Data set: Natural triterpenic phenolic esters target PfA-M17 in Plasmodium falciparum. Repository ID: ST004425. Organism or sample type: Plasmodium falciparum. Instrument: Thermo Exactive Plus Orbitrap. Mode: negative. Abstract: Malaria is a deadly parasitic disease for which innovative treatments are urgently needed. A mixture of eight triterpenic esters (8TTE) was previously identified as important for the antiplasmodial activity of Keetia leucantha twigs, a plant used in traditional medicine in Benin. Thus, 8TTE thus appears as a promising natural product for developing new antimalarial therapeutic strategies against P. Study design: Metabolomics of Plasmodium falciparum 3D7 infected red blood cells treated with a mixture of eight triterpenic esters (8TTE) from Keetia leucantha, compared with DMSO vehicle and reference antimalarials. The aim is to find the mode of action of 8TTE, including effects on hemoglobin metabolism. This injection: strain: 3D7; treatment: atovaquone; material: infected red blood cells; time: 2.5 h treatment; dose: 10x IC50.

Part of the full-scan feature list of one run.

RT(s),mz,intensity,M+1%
230,217.002,8.3e5,-
230,250.092,7.5e5,-
232,87.045,4.1e6,5
232,171.040,9.8e5,-
233,88.040,2.6e6,-
235,133.033,3.7e6,18
236,115.003,2.0e6,-
236,87.045,4.0e6,4
237,88.040,3.2e6,-
239,133.033,4.7e6,16
239,287.049,4.6e6,10
239,88.040,3.4e6,4
239,115.003,2.2e6,5
239,292.059,1.1e6,-
239,187.108,8.2e5,8
239,114.019,8.1e5,6
239,87.045,3.7e6,-
239,265.067,9.4e5,11
240,88.040,3.4e6,-
241,217.002,7.1e5,-
242,87.045,3.7e6,-
242,88.040,2.7e6,-
242,171.040,2.0e6,-
243,87.045,3.5e6,-
243,132.032,5.5e5,14
244,171.040,2.8e6,-
244,214.032,1.8e6,-
246,322.088,5.4e5,-
246,87.045,3.6e6,-
248,171.040,4.0e6,6
248,189.051,2.9e6,7
248,146.045,1.3e6,-
249,116.928,9.6e5,-
249,87.045,3.7e6,-
251,141.016,4.3e6,-
251,87.045,3.9e6,-
251,211.033,4.9e5,-
252,87.045,4.0e6,-
254,174.956,6.1e5,-
254,87.045,4.3e6,-
254,116.928,9.6e5,-
257,87.045,4.4e6,-
257,96.969,5.9e5,-
258,141.016,4.9e6,-
258,341.145,1.0e6,17
258,219.077,5.6e5,12
260,246.072,4.3e6,9
260,228.062,1.4e6,9
260,268.054,5.7e5,9
260,219.061,4.8e5,9
264,87.045,4.3e6,-
265,87.045,4.4e6,-
265,303.094,5.6e5,11
267,116.928,9.3e5,-
268,223.019,7.3e5,-
268,96.969,6.5e5,-
270,87.045,4.8e6,-
273,360.115,1.2e6,14
278,87.045,4.6e6,-
278,203.067,1.2e6,8
283,87.045,4.6e6,-
283,116.928,9.3e5,-
283,96.969,7.7e5,-
285,87.045,4.6e6,-
288,233.077,1.6e6,9
289,155.001,7.9e5,3
292,87.045,4.8e6,5
297,87.045,4.7e6,-
297,116.928,9.3e5,-
300,87.045,4.6e6,-
302,547.119,2.7e6,18
302,165.040,8.2e5,6
304,116.928,8.8e5,-
304,201.025,6.7e5,7
304,192.033,1.2e6,5
307,290.098,2.1e6,11
307,333.058,1.6e6,11
309,261.058,5.7e5,8
312,272.088,2.6e6,12
312,174.956,5.5e5,-
314,447.061,4.7e5,13
316,135.029,3.1e6,5
316,277.053,2.8e6,10
316,413.090,1.4e6,14
316,437.069,1.1e6,16
319,105.019,4.8e5,3
320,258.037,3.0e6,7
322,274.104,9.9e5,11
323,141.016,4.9e6,-
323,323.014,5.4e5,9
323,176.056,1.3e6,7
324,336.086,7.5e5,13
326,269.075,5.1e5,10
331,174.956,5.8e5,-
332,217.002,2.7e6,-
332,272.053,7.4e5,9
336,201.025,7.5e5,-
336,249.977,5.8e5,-
337,223.019,8.6e5,8
338,267.071,4.6e6,-
342,223.019,8.6e5,-
342,116.928,8.5e5,-
344,418.831,5.6e5,6
351,249.977,6.1e5,-
354,116.928,8.3e5,-
358,232.974,8.5e5,-
361,116.928,8.5e5,-
364,87.045,4.2e6,-
364,96.969,7.4e5,-
366,87.045,4.4e6,-
368,217.002,1.7e6,-
368,164.071,8.7e5,-
368,245.042,1.2e6,7
369,87.045,4.3e6,-
369,96.969,1.3e6,-
369,141.016,4.3e6,-
369,164.071,3.5e6,-
370,467.033,8.2e5,11
371,96.969,2.0e6,-
372,165.074,2.3e6,-
373,87.045,4.3e6,-
373,247.093,2.0e6,11
374,96.969,3.2e6,-
375,116.928,8.3e5,-
375,96.969,4.0e6,-
375,246.074,1.5e6,12
376,329.150,5.1e5,19
377,147.045,6.7e5,10
377,178.972,5.6e5,-
377,87.045,3.9e6,5
378,262.048,1.3e6,10
378,284.029,5.8e5,10
380,87.045,4.3e6,4
381,87.045,4.1e6,-
381,543.028,7.2e5,11
384,87.045,4.0e6,-
385,87.045,4.2e6,-
385,174.946,1.0e6,-
386,267.072,1.0e6,12
387,87.045,4.3e6,-
387,178.972,2.4e6,-
387,365.049,4.7e5,12
388,98.973,6.1e5,-
388,220.942,5.1e5,-
389,140.976,1.9e6,-
389,314.904,1.3e6,-
389,116.928,1.0e6,-
389,196.950,8.8e5,-
390,216.927,2.0e6,-
390,231.098,1.2e6,-
390,122.966,5.5e5,-
391,141.016,1.6e6,-
393,412.881,1.3e6,-
393,220.942,7.2e5,-
393,139.980,5.1e5,-
395,220.942,7.5e5,-
396,194.941,9.3e5,-
397,510.857,7.3e5,-
397,178.939,5.3e5,-
397,98.973,1.8e6,-
397,194.941,9.0e5,-
398,196.894,7.2e5,-
399,122.966,7.2e5,-
399,195.050,2.1e6,-
399,292.913,5.9e5,-
400,87.045,5.0e6,-
400,116.928,1.3e6,-
401,96.833,4.8e5,-
402,96.959,6.5e5,-
402,140.976,2.8e6,-
402,96.973,9.2e5,-
402,96.965,8.8e5,-
403,196.950,3.8e6,-
403,216.927,9.1e5,-
404,194.941,1.6e6,-
405,132.946,5.4e5,-
405,178.939,9.3e5,-
406,156.990,2.4e6,-
407,196.950,4.7e6,-
407,294.926,3.6e6,-
407,98.973,3.3e6,-
407,140.976,3.2e6,-
409,194.933,8.1e5,-
409,116.928,1.4e6,-
410,194.964,8.6e5,-
411,194.925,6.3e5,-
411,139.980,8.7e5,-
413,96.964,2.1e6,-
413,96.974,1.8e6,-
413,292.913,1.2e6,-
413,96.981,9.6e5,-
413,96.978,9.3e5,-
413,176.931,7.7e5,-
413,97.073,6.1e5,-
414,96.956,1.2e6,-
414,158.925,1.1e6,-
415,345.069,8.4e5,-
415,194.906,4.7e5,-
416,194.941,3.6e6,-
416,292.914,1.6e6,-
416,194.909,6.0e5,-
417,156.990,4.3e6,-
417,194.929,5.7e5,-
418,140.976,3.9e6,-
419,96.962,2.9e6,-
419,96.833,1.6e6,-
419,782.805,4.9e5,-
420,176.937,1.9e6,17
420,158.925,1.6e6,-
420,293.926,1.2e6,-
420,195.021,1.1e6,-
421,304.114,6.1e5,-
421,176.056,5.2e5,-
422,684.828,2.0e6,-
422,178.939,2.0e6,-
422,140.976,4.7e6,-
422,132.946,6.7e5,-
423,158.925,1.6e6,-
423,490.880,6.4e5,-
423,402.090,5.3e5,-
425,300.908,5.8e5,-
425,139.980,1.4e6,-
425,194.926,1.2e6,-
426,194.952,2.3e6,-
426,176.938,2.2e6,-
426,176.940,6.0e5,-
426,537.737,5.9e5,-
426,194.950,4.6e6,8
426,392.903,1.9e6,-
426,194.958,1.1e6,-
426,194.871,1.0e6,-
426,119.034,9.5e5,-
427,158.925,1.4e6,-
427,176.939,1.1e6,-
429,194.959,7.6e5,-
429,194.974,5.6e5,-
429,398.885,4.7e5,-
430,194.966,8.0e5,-
430,194.559,6.1e5,-
430,122.965,1.3e6,-
431,194.872,7.1e5,-
431,194.910,4.8e5,-
431,174.946,6.3e5,-
433,292.915,1.2e6,-
433,194.929,6.8e5,-
433,496.861,5.5e5,-
434,194.559,5.0e5,-
435,261.027,8.2e5,-
435,158.925,9.9e5,-
438,196.950,4.2e6,-
438,220.942,1.4e6,-
438,429.056,8.8e5,14
438,194.871,6.8e5,-
438,194.941,1.8e6,-
439,122.966,1.3e6,-
439,552.951,1.3e6,10
439,650.928,5.7e5,11
440,245.042,1.6e6,-
441,177.040,6.4e5,-
441,193.035,1.5e6,-
441,220.942,1.2e6,-
441,141.016,9.4e5,-
441,292.916,6.6e5,-
442,103.040,5.4e5,-
443,98.973,1.7e6,-
443,116.928,1.1e6,-
444,89.024,6.6e5,-
445,139.980,1.1e6,-
445,220.942,1.1e6,-
445,211.000,5.0e5,-
445,141.016,2.4e6,-
445,193.035,1.8e6,-
445,122.966,1.3e6,-
446,204.123,8.9e5,10
446,510.857,8.1e5,-
446,103.040,6.3e5,-
446,140.976,4.4e6,-
446,412.881,1.7e6,-
446,153.103,6.1e5,10
447,216.927,1.8e6,-
447,314.904,1.5e6,-
447,177.040,1.4e6,-
447,174.946,8.0e5,-
449,423.091,1.3e6,13
449,288.217,7.2e5,18
449,158.118,5.7e5,10
449,285.254,5.1e5,16
450,141.016,4.0e6,-
450,119.034,1.1e6,-
451,261.027,1.9e6,7
451,325.114,1.7e6,15
451,304.229,1.0e6,16
451,150.055,9.8e5,10
451,236.077,7.7e5,10
451,130.944,4.7e5,-
452,178.972,3.0e6,-
452,274.104,3.9e6,11
452,372.080,1.3e6,11
452,217.002,1.1e6,6
453,141.016,4.4e6,-
453,349.053,1.1e6,10
453,172.134,7.8e5,9
453,387.009,2.7e6,7
453,402.090,1.6e6,14
454,219.086,5.0e5,11
455,289.212,4.8e6,15
455,345.275,6.3e5,19
455,344.243,6.2e5,16
456,280.238,2.2e6,17
456,132.946,2.2e6,-
456,103.040,1.1e6,4
456,273.217,7.9e5,15
456,316.215,2.0e6,18
456,321.230,1.7e6,18
456,326.988,1.2e6,7
456,320.199,1.1e6,15
456,89.024,9.2e5,3
456,211.073,8.2e5,7
456,174.956,7.3e5,-
456,308.199,6.5e5,18
456,155.001,5.3e5,-
456,248.141,5.3e5,11
456,322.170,5.2e5,18
457,177.040,2.9e6,6
457,250.157,2.7e6,12
457,286.134,1.6e6,13
457,214.113,1.5e6,11
457,284.154,1.5e6,16
457,249.173,1.5e6,13
457,270.139,9.3e5,14
457,195.042,5.2e5,8
457,216.092,1.1e6,10
457,116.972,4.7e5,-
458,141.016,2.9e6,-
458,134.943,1.6e6,-
458,154.928,1.3e6,-
458,134.894,1.0e6,-
459,132.946,4.7e6,-
459,197.807,4.1e6,2
459,195.810,3.3e6,2
459,204.091,8.6e5,-
459,92.928,7.2e5,-
459,94.925,5.2e5,-
459,87.045,4.3e6,-
460,272.088,8.6e5,10
462,87.045,4.1e6,-
462,96.969,4.2e6,-
462,268.982,1.9e6,3
462,326.064,6.3e5,11
463,172.009,1.7e6,1
463,319.042,5.4e5,9
463,228.964,5.4e5,5
463,343.019,2.2e6,7
463,206.982,1.8e6,4
466,229.011,2.9e6,6
467,89.024,2.6e6,-
468,289.032,1.2e6,7
468,290.087,5.3e5,-
469,146.045,5.1e6,6
469,125.001,7.7e5,-
470,87.045,3.5e6,-
471,96.969,2.8e6,-
471,90.027,1.5e6,-
471,259.021,1.4e6,7
471,290.087,8.0e5,11
472,125.001,2.4e6,3
475,87.045,3.4e6,-
475,157.025,1.9e6,-
476,87.045,3.8e6,-
476,233.077,8.0e5,11
477,260.153,3.4e6,13
477,195.810,8.1e5,-
478,87.045,4.2e6,-
478,113.035,2.5e6,4
478,158.028,1.2e6,2
478,199.804,5.4e5,-
480,128.035,1.0e6,-
481,87.045,4.1e6,-
482,141.016,9.8e5,-
482,110.985,8.5e5,-
483,195.810,2.1e6,-
483,199.804,1.4e6,3
484,110.985,4.8e6,-
484,164.011,4.1e6,6
484,155.001,1.8e6,4
484,132.946,1.7e6,-
484,194.946,7.1e5,-
484,370.009,8.7e5,-
484,122.975,4.8e5,-
485,141.016,4.0e6,-
485,144.030,3.7e6,6
485,126.019,2.3e6,4
485,229.011,7.7e5,-
485,322.043,5.9e5,10
485,211.000,1.3e6,-
485,246.977,1.1e6,6
486,129.038,3.9e6,2
486,334.032,2.1e6,14
486,240.027,1.1e6,6
487,119.034,8.7e5,-
